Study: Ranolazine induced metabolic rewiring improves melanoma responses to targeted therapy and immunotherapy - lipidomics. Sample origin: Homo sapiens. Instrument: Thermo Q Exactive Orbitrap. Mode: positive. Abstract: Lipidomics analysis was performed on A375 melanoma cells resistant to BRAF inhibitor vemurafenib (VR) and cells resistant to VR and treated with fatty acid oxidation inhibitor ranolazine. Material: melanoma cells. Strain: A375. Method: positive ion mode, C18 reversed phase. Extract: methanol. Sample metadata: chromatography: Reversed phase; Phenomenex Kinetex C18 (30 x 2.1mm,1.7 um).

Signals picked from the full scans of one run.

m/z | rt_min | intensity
413.2763 | 1.91 | 2.3e5
381.3000 | 1.91 | 1.4e5
430.3895 | 1.91 | 1.4e5
535.3240 | 1.91 | 1.3e5
678.4713 | 1.91 | 1.2e5
403.1942 | 1.91 | 1.2e5
354.3366 | 1.91 | 1.0e5
547.3237 | 1.91 | 1.0e5
507.2923 | 1.91 | 1.0e5
467.2621 | 1.91 | 9.9e4
455.2260 | 1.91 | 9.6e4
151.1483 | 1.91 | 8.9e4
223.0970 | 1.91 | 8.7e4
401.2156 | 1.91 | 7.3e4
403.2816 | 1.91 | 7.1e4
253.2166 | 1.91 | 7.0e4
577.3700 | 1.91 | 7.0e4
439.3782 | 1.91 | 6.8e4
228.2326 | 1.91 | 6.3e4
237.2217 | 1.91 | 6.3e4
420.3322 | 1.91 | 6.1e4
395.2054 | 1.91 | 6.1e4
457.2915 | 1.91 | 6.0e4
547.3589 | 1.91 | 6.0e4
201.1125 | 1.91 | 6.0e4
255.1225 | 1.91 | 5.3e4
351.3269 | 1.91 | 4.9e4
427.2818 | 1.91 | 4.5e4
797.4854 | 1.93 | 2.9e5
762.5038 | 1.93 | 2.5e5
125.5990 | 1.93 | 2.5e5
298.2744 | 1.93 | 2.5e5
429.2517 | 1.93 | 2.4e5
389.3379 | 1.93 | 2.4e5
759.5305 | 1.93 | 1.9e5
491.2971 | 1.93 | 1.6e5
427.3042 | 1.93 | 1.5e5
706.5073 | 1.93 | 1.2e5
781.5080 | 1.93 | 1.2e5
137.1326 | 1.93 | 1.0e5
354.2873 | 1.93 | 1.0e5
397.1844 | 1.93 | 9.9e4
279.2322 | 1.93 | 9.1e4
385.1839 | 1.93 | 8.6e4
159.0419 | 1.93 | 8.2e4
387.1996 | 1.93 | 7.6e4
495.3287 | 1.93 | 7.3e4
295.2273 | 1.93 | 7.1e4
374.2175 | 1.93 | 6.6e4
199.0968 | 1.93 | 6.6e4
567.3491 | 1.93 | 6.5e4
427.2310 | 1.93 | 6.0e4
461.2502 | 1.93 | 5.8e4
349.2381 | 1.93 | 5.7e4
326.2327 | 1.93 | 5.4e4
483.2728 | 1.93 | 5.4e4
507.3288 | 1.93 | 5.3e4
385.2216 | 1.93 | 5.3e4
309.2794 | 1.93 | 5.2e4
509.3448 | 1.93 | 5.0e4
377.1958 | 1.93 | 4.7e4
417.3369 | 1.93 | 4.5e4
579.3502 | 1.93 | 4.1e4
311.2951 | 1.95 | 1.3e5
297.2428 | 1.95 | 7.9e4
185.1175 | 1.95 | 7.8e4
489.3178 | 1.95 | 7.6e4
393.2231 | 1.95 | 7.2e4
501.3181 | 1.95 | 7.1e4
439.2323 | 1.95 | 6.8e4
327.1795 | 1.95 | 6.5e4
357.1901 | 1.95 | 6.1e4
321.2405 | 1.95 | 5.7e4
337.2742 | 1.95 | 5.4e4
511.4491 | 1.95 | 5.3e4
499.4111 | 1.95 | 5.2e4
535.3595 | 1.95 | 4.8e4
569.4539 | 1.95 | 4.4e4
513.4274 | 1.95 | 3.9e4
745.6118 | 1.98 | 1.7e5
479.2972 | 1.98 | 1.3e5
255.2321 | 1.98 | 1.1e5
341.1580 | 1.98 | 9.3e4
341.1962 | 1.98 | 8.4e4
381.1894 | 1.98 | 7.5e4
423.3839 | 1.98 | 7.3e4
505.2767 | 1.98 | 6.6e4
297.1313 | 1.98 | 6.3e4
407.2392 | 1.98 | 6.2e4
337.1626 | 1.98 | 5.9e4
515.2985 | 1.98 | 5.8e4
383.1685 | 1.98 | 5.3e4
405.3355 | 1.98 | 4.8e4
239.2010 | 1.98 | 4.7e4
171.1383 | 1.98 | 4.5e4
149.1328 | 1.98 | 4.3e4
541.4561 | 1.98 | 4.0e4
187.0969 | 1.98 | 4.0e4
311.1104 | 1.98 | 3.9e4
473.2260 | 2.00 | 1.7e5
451.2654 | 2.00 | 1.3e5
375.2488 | 2.00 | 9.3e4
282.2792 | 2.00 | 8.5e4
531.2941 | 2.00 | 4.2e4
351.1786 | 2.00 | 4.1e4
295.1155 | 2.02 | 8.4e4
274.1651 | 2.02 | 7.3e4
184.0822 | 2.02 | 7.1e4
376.2327 | 2.02 | 6.4e4
375.2129 | 2.02 | 6.0e4
313.1641 | 2.02 | 5.6e4
281.0997 | 2.02 | 4.9e4
393.2609 | 2.02 | 4.2e4
460.2904 | 2.02 | 4.1e4
253.1050 | 2.02 | 4.1e4
265.2529 | 2.04 | 2.9e5
753.6174 | 2.04 | 1.3e5
362.2174 | 2.04 | 8.7e4
247.2424 | 2.04 | 8.0e4
269.1749 | 2.04 | 7.3e4
339.1425 | 2.04 | 7.1e4
569.4898 | 2.04 | 5.7e4
309.1694 | 2.04 | 5.6e4
309.1311 | 2.04 | 5.6e4
131.1183 | 2.04 | 4.4e4
307.1907 | 2.04 | 4.3e4
417.2023 | 2.04 | 4.2e4
279.1207 | 2.04 | 3.9e4
327.2899 | 2.06 | 2.5e5
345.3003 | 2.06 | 1.8e5
439.2665 | 2.06 | 1.5e5
531.3291 | 2.06 | 9.4e4
453.2815 | 2.06 | 9.1e4
445.2551 | 2.06 | 8.8e4
209.1539 | 2.06 | 8.7e4
165.0912 | 2.06 | 8.5e4
457.2409 | 2.06 | 8.5e4
533.3088 | 2.06 | 8.2e4
431.2758 | 2.06 | 8.1e4
255.1594 | 2.06 | 8.0e4
151.1119 | 2.06 | 7.4e4
285.1698 | 2.06 | 7.2e4
325.1629 | 2.06 | 6.7e4
369.1893 | 2.06 | 6.5e4
383.2054 | 2.06 | 6.1e4
227.1645 | 2.06 | 5.9e4
169.1226 | 2.06 | 5.8e4
425.2155 | 2.06 | 5.7e4
445.2337 | 2.06 | 5.5e4
381.1675 | 2.06 | 5.4e4
437.2514 | 2.06 | 5.3e4
345.1903 | 2.06 | 4.4e4
211.1696 | 2.06 | 4.4e4
613.5150 | 2.06 | 4.3e4
335.1260 | 2.06 | 4.2e4
287.1483 | 2.06 | 3.9e4
455.3350 | 2.08 | 2.9e5
415.3422 | 2.08 | 2.5e5
438.2442 | 2.08 | 1.5e5
383.3308 | 2.08 | 1.4e5
539.4792 | 2.08 | 1.4e5
389.2284 | 2.08 | 1.3e5
475.2663 | 2.08 | 7.3e4
343.1737 | 2.08 | 7.1e4
411.2252 | 2.08 | 7.0e4
323.1470 | 2.08 | 6.9e4
339.1795 | 2.08 | 6.3e4
345.1525 | 2.08 | 5.5e4
239.1491 | 2.08 | 5.5e4
239.0892 | 2.08 | 4.6e4
181.0287 | 2.08 | 4.4e4
337.1998 | 2.08 | 4.3e4
132.1432 | 2.08 | 4.1e4
459.2702 | 2.10 | 1.5e5
363.2528 | 2.10 | 1.2e5
415.2443 | 2.10 | 7.0e4
283.1157 | 2.10 | 6.9e4
311.1472 | 2.10 | 6.0e4
379.2457 | 2.10 | 4.7e4
228.1962 | 2.12 | 1.6e5
433.2549 | 2.12 | 1.4e5
377.2290 | 2.12 | 1.2e5
329.1577 | 2.12 | 1.2e5
423.2706 | 2.12 | 1.1e5
345.2025 | 2.12 | 5.7e4
271.2272 | 2.12 | 5.3e4
385.2348 | 2.12 | 5.2e4
284.2951 | 2.15 | 2.6e5
754.6363 | 2.15 | 1.8e5
1023.6527 | 2.15 | 1.1e5
419.2402 | 2.15 | 1.0e5
511.3233 | 2.15 | 6.1e4
285.1321 | 2.15 | 4.6e4
473.2863 | 2.17 | 1.3e5
729.4328 | 2.17 | 9.5e4
714.6060 | 2.17 | 8.3e4
295.1907 | 2.17 | 7.8e4
393.3728 | 2.17 | 6.8e4
320.2074 | 2.17 | 5.8e4
161.0963 | 2.17 | 5.5e4
309.2066 | 2.17 | 5.4e4
982.6247 | 2.17 | 5.3e4
329.1961 | 2.17 | 5.1e4
469.2768 | 2.17 | 4.6e4
763.5661 | 2.19 | 3.0e5
221.2226 | 2.19 | 2.8e5
395.3890 | 2.19 | 2.4e5
417.3688 | 2.19 | 1.7e5
818.5662 | 2.19 | 1.7e5
326.3053 | 2.19 | 1.7e5
277.2851 | 2.19 | 1.5e5
741.6408 | 2.19 | 1.5e5
418.2594 | 2.19 | 1.3e5
549.3390 | 2.19 | 1.3e5
484.2711 | 2.19 | 1.2e5
505.3126 | 2.19 | 1.1e5
283.2636 | 2.19 | 1.1e5
489.2815 | 2.19 | 1.1e5
290.2693 | 2.19 | 1.0e5
310.3107 | 2.19 | 1.0e5
449.2866 | 2.19 | 1.0e5
395.2264 | 2.19 | 9.2e4
457.2828 | 2.19 | 9.1e4
399.1779 | 2.19 | 9.0e4
399.1994 | 2.19 | 8.9e4
553.4956 | 2.19 | 8.5e4
137.1326 | 2.19 | 8.4e4
443.2257 | 2.19 | 8.3e4
415.1946 | 2.19 | 8.0e4
253.1436 | 2.19 | 8.0e4
163.0756 | 2.19 | 7.0e4
241.1436 | 2.19 | 6.9e4
427.1947 | 2.19 | 6.8e4
239.1644 | 2.19 | 6.7e4
323.1852 | 2.19 | 6.7e4
605.3654 | 2.19 | 6.6e4
251.2009 | 2.19 | 6.5e4
545.3084 | 2.19 | 6.4e4
519.2934 | 2.19 | 6.3e4
269.2115 | 2.19 | 6.3e4
302.1967 | 2.19 | 6.3e4
441.2250 | 2.19 | 6.2e4
348.2018 | 2.19 | 6.2e4
411.2000 | 2.19 | 6.1e4
525.3024 | 2.19 | 6.0e4
228.1599 | 2.19 | 5.9e4
212.1284 | 2.19 | 5.7e4
517.3492 | 2.19 | 5.6e4
355.2851 | 2.19 | 5.5e4
225.1127 | 2.19 | 5.4e4
213.1852 | 2.19 | 5.3e4
197.1540 | 2.19 | 5.3e4
183.1383 | 2.19 | 5.3e4
573.3406 | 2.19 | 5.0e4
399.3261 | 2.19 | 4.9e4
493.2765 | 2.19 | 4.9e4
260.1495 | 2.19 | 4.8e4
292.1754 | 2.19 | 4.7e4
135.0840 | 2.19 | 4.6e4
187.0968 | 2.19 | 4.5e4
413.2158 | 2.19 | 4.5e4
214.1441 | 2.19 | 4.1e4
191.1068 | 2.21 | 1.1e5
513.3014 | 2.21 | 1.0e5
801.6748 | 2.21 | 8.3e4
223.1331 | 2.21 | 8.0e4
465.4313 | 2.21 | 7.0e4
455.2615 | 2.21 | 6.7e4
163.1119 | 2.21 | 6.6e4
213.1124 | 2.21 | 6.5e4
177.1276 | 2.21 | 6.4e4
281.1375 | 2.21 | 6.0e4
295.1530 | 2.21 | 5.8e4
219.1383 | 2.21 | 5.5e4
288.1807 | 2.21 | 5.3e4
199.1697 | 2.21 | 5.2e4
207.1383 | 2.21 | 5.2e4
205.1226 | 2.21 | 4.9e4
155.0704 | 2.21 | 4.6e4
545.3445 | 2.21 | 4.5e4
637.5523 | 2.21 | 4.4e4
166.0866 | 2.21 | 4.0e4
463.3014 | 2.23 | 2.4e5
195.1231 | 2.23 | 8.8e4
221.1540 | 2.23 | 5.4e4
281.1749 | 2.23 | 5.2e4
365.1951 | 2.23 | 4.8e4
346.2233 | 2.23 | 4.7e4
313.2377 | 2.23 | 4.6e4
299.1856 | 2.23 | 4.5e4
401.2289 | 2.23 | 4.3e4
151.0756 | 2.23 | 4.3e4
466.2760 | 2.25 | 1.5e5
493.3129 | 2.25 | 1.1e5
509.3079 | 2.25 | 1.0e5
365.2290 | 2.25 | 8.7e4
391.2442 | 2.25 | 8.6e4
407.3145 | 2.25 | 7.7e4
355.1741 | 2.25 | 7.1e4
449.2499 | 2.25 | 6.8e4
257.1387 | 2.25 | 5.1e4
271.1154 | 2.25 | 5.0e4
421.2547 | 2.27 | 1.4e5
729.4690 | 2.27 | 1.0e5
553.3336 | 2.27 | 7.7e4
465.2819 | 2.27 | 7.2e4
403.2798 | 2.27 | 7.1e4
301.1646 | 2.27 | 5.5e4
611.5363 | 2.27 | 5.4e4
265.1802 | 2.27 | 4.0e4
261.1487 | 2.29 | 2.9e5
190.0501 | 2.29 | 2.2e5
495.2919 | 2.29 | 1.2e5
497.3075 | 2.29 | 1.1e5
984.5576 | 2.29 | 9.3e4
485.2720 | 2.29 | 8.8e4
325.2010 | 2.29 | 8.2e4
464.3046 | 2.29 | 7.4e4
565.3341 | 2.29 | 6.9e4
521.3084 | 2.29 | 6.4e4
175.1120 | 2.29 | 5.9e4
351.2158 | 2.29 | 4.9e4
390.2129 | 2.29 | 4.8e4
427.2308 | 2.29 | 4.5e4
492.4053 | 2.31 | 3.1e5
422.3266 | 2.31 | 2.5e5
657.2349 | 2.31 | 1.8e5
581.5257 | 2.31 | 1.6e5
251.1280 | 2.31 | 1.5e5
195.1020 | 2.31 | 8.2e4
463.2657 | 2.31 | 8.0e4
559.3608 | 2.31 | 7.3e4
181.0862 | 2.31 | 7.2e4
377.2157 | 2.31 | 7.1e4
561.3397 | 2.31 | 6.8e4
199.1332 | 2.31 | 6.3e4
593.3653 | 2.31 | 6.1e4
402.2489 | 2.31 | 6.1e4
563.3187 | 2.31 | 6.1e4
135.0807 | 2.31 | 6.0e4
551.3192 | 2.31 | 6.0e4
304.1756 | 2.31 | 5.8e4
255.1959 | 2.31 | 5.5e4
507.3290 | 2.31 | 5.5e4
243.1230 | 2.31 | 5.4e4
293.1747 | 2.31 | 5.1e4
178.1228 | 2.31 | 4.9e4
625.5529 | 2.31 | 4.9e4
555.3479 | 2.31 | 4.7e4
219.0907 | 2.31 | 4.4e4
203.1130 | 2.31 | 4.3e4
429.3693 | 2.33 | 2.5e5
458.4206 | 2.33 | 1.5e5
301.2375 | 2.33 | 1.4e5
447.2705 | 2.33 | 1.4e5
337.2738 | 2.33 | 1.2e5
403.2442 | 2.33 | 1.2e5
1153.7212 | 2.33 | 1.2e5
537.3392 | 2.33 | 9.5e4
336.2018 | 2.33 | 8.9e4
141.0911 | 2.33 | 8.6e4
437.2868 | 2.33 | 7.0e4
563.3547 | 2.33 | 4.9e4
397.2224 | 2.33 | 4.8e4
523.3236 | 2.33 | 4.2e4
387.2903 | 2.36 | 1.2e5
399.3475 | 2.36 | 1.2e5
595.3817 | 2.36 | 4.7e4
673.5276 | 2.38 | 2.3e5
385.2945 | 2.38 | 2.3e5
900.5607 | 2.38 | 2.1e5
623.5040 | 2.38 | 1.6e5
728.5093 | 2.38 | 1.4e5
421.3288 | 2.38 | 1.0e5
363.2896 | 2.38 | 6.0e4
767.6382 | 2.40 | 2.2e5
437.4358 | 2.40 | 1.6e5
523.4715 | 2.40 | 1.6e5
595.5430 | 2.40 | 7.1e4
487.3022 | 2.40 | 6.7e4
573.4891 | 2.40 | 6.5e4
495.4892 | 2.40 | 6.2e4
435.4200 | 2.40 | 5.8e4
332.3313 | 2.40 | 5.6e4
360.2382 | 2.40 | 4.1e4
339.2898 | 2.42 | 2.7e5
661.5277 | 2.42 | 1.8e5
808.5121 | 2.42 | 1.6e5
187.1445 | 2.42 | 7.2e4
359.2182 | 2.42 | 5.6e4
691.5387 | 2.44 | 1.8e5
676.4906 | 2.44 | 8.8e4
139.1231 | 2.44 | 7.6e4
861.5477 | 2.46 | 2.0e5
669.4482 | 2.46 | 1.6e5
687.5444 | 2.46 | 1.3e5
883.5326 | 2.46 | 8.9e4
445.2914 | 2.46 | 7.6e4
490.3383 | 2.46 | 5.0e4
361.2330 | 2.46 | 5.0e4
